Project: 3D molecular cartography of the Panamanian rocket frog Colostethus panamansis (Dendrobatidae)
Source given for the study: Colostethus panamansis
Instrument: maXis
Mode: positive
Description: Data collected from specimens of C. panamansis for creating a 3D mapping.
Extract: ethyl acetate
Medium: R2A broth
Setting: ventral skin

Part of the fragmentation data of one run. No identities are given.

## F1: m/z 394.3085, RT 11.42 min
major [> 10 %]: 120.996 / 123.117 / 171.001 / 175.040 / 254.027 / 287.275 / 347.139 / 374.261 / 375.270 / 392.280

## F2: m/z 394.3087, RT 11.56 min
major [> 10 %]: 149.025 / 166.088 / 210.182 / 236.144 / 291.167 / 336.224 / 351.053 / 351.189 / 392.236 / 392.315

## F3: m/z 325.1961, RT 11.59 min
major [> 10 %]: 162.024 / 179.083 / 201.089 / 264.169 / 267.111 / 292.205 / 297.172 / 310.304 / 323.219 / 323.258

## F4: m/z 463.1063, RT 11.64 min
major [> 10 %]: 223.064 / 224.060 / 225.043 / 226.042 / 227.021 / 281.053 / 283.027 / 299.063 / 300.063 | minor [≤ 10 %]: 301.062

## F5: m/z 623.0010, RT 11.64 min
major [> 10 %]: 331.953 / 393.967 / 413.974 / 415.976 / 455.987 / 475.997 / 477.990 / 540.006 / 541.010 / 558.014

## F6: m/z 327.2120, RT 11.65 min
major [> 10 %]: 96.090 / 108.089 / 123.039 / 137.093 / 168.077 / 195.120 / 266.138 / 282.137 / 325.181 / 325.214

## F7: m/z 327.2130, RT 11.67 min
major [> 10 %]: 95.082 / 109.102 / 123.078 / 158.058 / 161.096 / 167.091 / 184.069 / 195.100 / 266.238 / 325.213

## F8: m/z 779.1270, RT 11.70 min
major [> 10 %]: 390.294 / 393.305 / 554.006 / 555.014 / 686.068 / 777.524 | minor [≤ 10 %]: 271.117 / 274.989 / 463.295 / 776.549

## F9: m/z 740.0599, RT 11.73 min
major [> 10 %]: 141.055 / 170.091 / 185.079 / 202.079 / 232.092 / 233.179 / 242.134 / 367.166 / 417.290 / 554.004

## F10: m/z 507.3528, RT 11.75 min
major [> 10 %]: 137.070 / 155.082 / 253.264 / 254.247 / 255.252 / 271.274 / 281.295 / 282.278 / 299.305 / 505.340

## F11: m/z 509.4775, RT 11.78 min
major [> 10 %]: 254.247 / 255.250 / 271.268 / 281.293 / 282.278 / 283.282 / 299.304 | minor [≤ 10 %]: 137.071 / 253.263 / 310.311

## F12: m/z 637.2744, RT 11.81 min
major [> 10 %]: 147.115 / 323.128 / 337.025 / 393.085 / 469.115 / 525.178 / 526.180 / 527.191 / 581.243 / 582.250

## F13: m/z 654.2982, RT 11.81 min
major [> 10 %]: 393.085 / 525.178 / 526.176 / 581.243 / 582.244 / 637.307 / 638.308 | minor [≤ 10 %]: 327.227 / 469.114 / 651.492

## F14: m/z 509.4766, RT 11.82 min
major [> 10 %]: 137.069 / 155.080 / 253.262 / 254.245 / 255.250 / 281.291 / 282.279 / 283.286 / 299.309 / 507.379

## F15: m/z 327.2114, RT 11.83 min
major [> 10 %]: 111.120 / 121.104 / 160.126 / 165.125 / 195.122 / 244.133 / 253.143 / 280.142 / 285.011 / 325.213

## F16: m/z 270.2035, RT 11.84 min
major [> 10 %]: 98.061 / 140.108 / 167.120 / 168.101 / 207.147 / 225.159 / 226.157 | minor [≤ 10 %]: 120.049 / 208.152 / 230.140

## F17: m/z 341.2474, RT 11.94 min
major [> 10 %]: 95.087 / 109.062 / 109.099 / 116.071 / 147.125 / 193.081 / 198.112 / 278.099 / 284.108 / 339.240

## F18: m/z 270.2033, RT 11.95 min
major [> 10 %]: 140.105 / 167.117 / 168.101 / 207.149 / 225.160 / 226.159 | minor [≤ 10 %]: 98.054 / 126.096 / 169.087 / 224.127

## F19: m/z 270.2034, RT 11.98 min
major [> 10 %]: 140.110 / 167.118 / 168.101 / 169.086 / 169.105 / 207.151 / 225.158 / 226.141 | minor [≤ 10 %]: 98.059 / 210.108

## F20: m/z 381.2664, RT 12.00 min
major [> 10 %]: 126.089 / 180.105 / 225.163 / 234.114 / 236.125 / 279.170 / 291.172 / 322.213 / 336.229 / 379.257

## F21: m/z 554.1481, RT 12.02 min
major [> 10 %]: 223.062 / 224.062 / 225.041 / 226.043 / 285.008 / 299.061 / 300.062 / 355.069 / 356.070 / 357.068

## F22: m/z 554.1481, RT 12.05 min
major [> 10 %]: 223.063 / 224.062 / 225.043 / 226.043 / 285.009 / 299.062 / 300.058 / 303.022 / 355.069 / 356.068

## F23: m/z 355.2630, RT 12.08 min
major [> 10 %]: 95.051 / 103.081 / 122.105 / 131.001 / 147.115 / 159.118 / 163.134 / 169.075 / 293.220 / 353.159

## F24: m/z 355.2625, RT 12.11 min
major [> 10 %]: 147.122 / 162.046 / 169.086 / 209.079 / 239.130 / 251.163 / 292.207 / 311.195 / 336.319 / 353.175

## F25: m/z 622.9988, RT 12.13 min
major [> 10 %]: 331.955 / 393.969 / 413.980 / 415.971 / 455.985 / 475.996 / 477.989 / 540.005 / 541.006 / 558.011

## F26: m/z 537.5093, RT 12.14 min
major [> 10 %]: 281.293 / 282.278 / 283.278 / 299.303 | minor [≤ 10 %]: 193.084 / 283.042 / 300.309 / 461.285 / 535.387

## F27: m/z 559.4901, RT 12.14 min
major [> 10 %]: 119.056 / 125.084 / 160.053 / 169.087 / 178.055 / 195.111 / 223.059 / 251.118 / 339.181 / 557.448

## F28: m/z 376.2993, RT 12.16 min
major [> 10 %]: 115.078 / 139.113 / 149.088 / 169.046 / 201.017 / 228.111 / 319.190 / 331.195 / 357.320 / 374.288

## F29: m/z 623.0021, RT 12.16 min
major [> 10 %]: 393.971 / 413.979 / 415.970 / 455.987 / 475.995 / 477.991 / 540.005 / 558.019 | minor [≤ 10 %]: 373.966 / 541.014

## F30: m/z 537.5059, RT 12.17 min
major [> 10 %]: 281.293 / 282.278 / 283.282 / 299.306 | minor [≤ 10 %]: 284.285 / 300.306 / 310.308 / 355.279

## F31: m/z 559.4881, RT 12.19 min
major [> 10 %]: 139.073 / 141.097 / 196.149 / 209.076 / 209.195 / 343.181 / 370.188 / 499.245 / 504.253 / 557.416

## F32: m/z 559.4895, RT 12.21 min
major [> 10 %]: 121.106 / 136.120 / 179.103 / 239.119 / 253.143 / 277.132 / 308.304 / 384.205 / 467.269 / 504.251

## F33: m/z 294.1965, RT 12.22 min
major [> 10 %]: 125.068 / 136.077 / 137.069 / 138.056 / 152.068 / 184.060 / 221.169 / 247.145 / 249.160 / 276.191

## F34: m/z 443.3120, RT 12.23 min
major [> 10 %]: 160.035 / 165.052 / 197.079 / 278.151 / 311.148 / 312.181 / 340.269 / 380.218 / 384.208 / 396.250

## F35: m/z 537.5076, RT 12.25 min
major [> 10 %]: 281.294 / 282.279 / 283.280 / 299.306 | minor [≤ 10 %]: 254.245 / 284.282 / 300.307

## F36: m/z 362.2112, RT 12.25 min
major [> 10 %]: 97.068 / 123.081 / 201.124 / 258.185 / 300.130 / 305.204 / 315.274 / 343.273 / 345.239 / 360.258

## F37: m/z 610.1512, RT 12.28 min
major [> 10 %]: 167.055 / 239.094 / 285.009 / 299.061 / 301.053 / 355.068 / 356.072 / 357.067 / 418.992 / 419.996

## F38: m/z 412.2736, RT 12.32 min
major [> 10 %]: 376.318 / 377.323 | minor [≤ 10 %]: 105.069 / 107.054 / 171.028 / 175.145 / 295.133 / 343.212 / 378.320 / 410.262

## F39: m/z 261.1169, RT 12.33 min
major [> 10 %]: 139.099 / 147.120 / 154.081 / 162.091 / 164.106 / 172.105 / 186.118 / 191.130 / 219.118 / 245.114

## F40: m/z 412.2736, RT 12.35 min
major [> 10 %]: 376.318 / 377.319 | minor [≤ 10 %]: 131.115 / 141.079 / 323.196 / 378.322 / 379.827

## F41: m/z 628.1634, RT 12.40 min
major [> 10 %]: 223.062 / 225.042 / 285.009 / 299.063 / 303.021 / 355.069 / 356.069 / 357.066 / 359.028 / 371.102

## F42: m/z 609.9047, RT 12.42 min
major [> 10 %]: 117.092 / 175.132 / 223.060 / 233.177 / 239.093 / 299.061 / 355.072 / 356.071 / 371.104 / 563.382

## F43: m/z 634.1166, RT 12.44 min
major [> 10 %]: 223.061 / 225.059 / 286.011 / 300.061 / 301.060 / 355.066 / 356.071 / 357.067 / 358.064 / 361.025

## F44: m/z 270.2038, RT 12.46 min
major [> 10 %]: 140.106 / 167.117 / 168.101 / 207.149 / 225.158 / 226.163 | minor [≤ 10 %]: 169.104 / 208.155 / 224.127 / 226.115

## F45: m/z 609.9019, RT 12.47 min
major [> 10 %]: 175.132 / 213.113 / 233.172 / 239.104 / 314.208 / 331.213 / 355.073 / 356.071 / 402.251 / 607.277

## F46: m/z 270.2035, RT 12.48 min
major [> 10 %]: 140.107 / 167.118 / 168.102 / 207.148 / 225.159 / 226.150 | minor [≤ 10 %]: 98.059 / 126.090 / 169.084 / 224.126

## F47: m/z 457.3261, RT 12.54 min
major [> 10 %]: 97.067 / 151.110 / 183.065 / 197.077 / 246.187 / 280.222 / 317.219 / 327.139 / 381.098 / 425.299

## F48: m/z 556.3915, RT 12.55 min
major [> 10 %]: 136.061 / 137.064 / 148.059 / 443.400 / 488.357 / 489.360 | minor [≤ 10 %]: 204.124 / 295.111 / 470.350 / 500.354

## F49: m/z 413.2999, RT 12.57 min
major [> 10 %]: 109.101 / 143.093 / 170.054 / 178.126 / 179.093 / 251.133 / 309.172 / 365.248 / 377.305 / 411.188

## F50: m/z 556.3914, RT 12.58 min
major [> 10 %]: 123.038 / 136.061 / 137.062 / 204.124 / 237.113 / 443.398 / 488.360 / 489.363 | minor [≤ 10 %]: 125.094 / 148.065

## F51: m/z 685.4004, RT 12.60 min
major [> 10 %]: 107.008 / 109.063 / 125.059 / 155.117 / 225.047 / 345.017 / 374.220 / 552.328 / 553.321 / 683.526

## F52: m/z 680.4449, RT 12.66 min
major [> 10 %]: 383.137 / 439.205 / 495.266 / 496.269 / 551.327 / 552.331 / 607.389 / 608.394 / 663.453 / 664.462

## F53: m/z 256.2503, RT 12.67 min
major [> 10 %]: 102.092 / 108.079 / 124.077 / 136.076 / 154.095 / 155.073 / 200.110 / 210.112 / 211.080 / 212.128

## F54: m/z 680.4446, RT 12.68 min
major [> 10 %]: 439.204 / 495.265 / 496.270 / 551.324 / 552.331 / 607.389 / 608.396 / 663.455 / 664.455 | minor [≤ 10 %]: 665.456

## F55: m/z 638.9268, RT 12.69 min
major [> 10 %]: 117.090 / 175.135 / 233.173 / 291.225 / 313.200 / 429.270 / 448.262 / 462.259 / 635.388 / 637.283

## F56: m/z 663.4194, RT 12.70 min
major [> 10 %]: 136.058 / 439.205 / 440.203 / 495.265 / 551.323 / 552.320 / 607.378 / 608.386 | minor [≤ 10 %]: 383.123 / 496.263

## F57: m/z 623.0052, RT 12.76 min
major [> 10 %]: 125.990 / 289.948 / 311.955 / 393.961 / 415.969 / 455.984 / 477.980 / 540.006 / 541.035 / 558.021

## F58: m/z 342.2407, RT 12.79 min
major [> 10 %]: 116.072 / 143.074 / 160.073 / 342.242 | minor [≤ 10 %]: 109.099 / 155.090 / 155.104 / 186.097 / 284.293 / 324.257

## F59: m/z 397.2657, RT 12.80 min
major [> 10 %]: 351.279 / 352.279 / 379.274 / 380.273 | minor [≤ 10 %]: 149.060 / 173.135 / 267.124 / 336.227 / 337.229 / 350.202

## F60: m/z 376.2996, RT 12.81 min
major [> 10 %]: 122.058 / 161.131 / 193.086 / 227.180 / 248.180 / 320.157 / 321.131 / 333.766 / 374.340 / 374.381
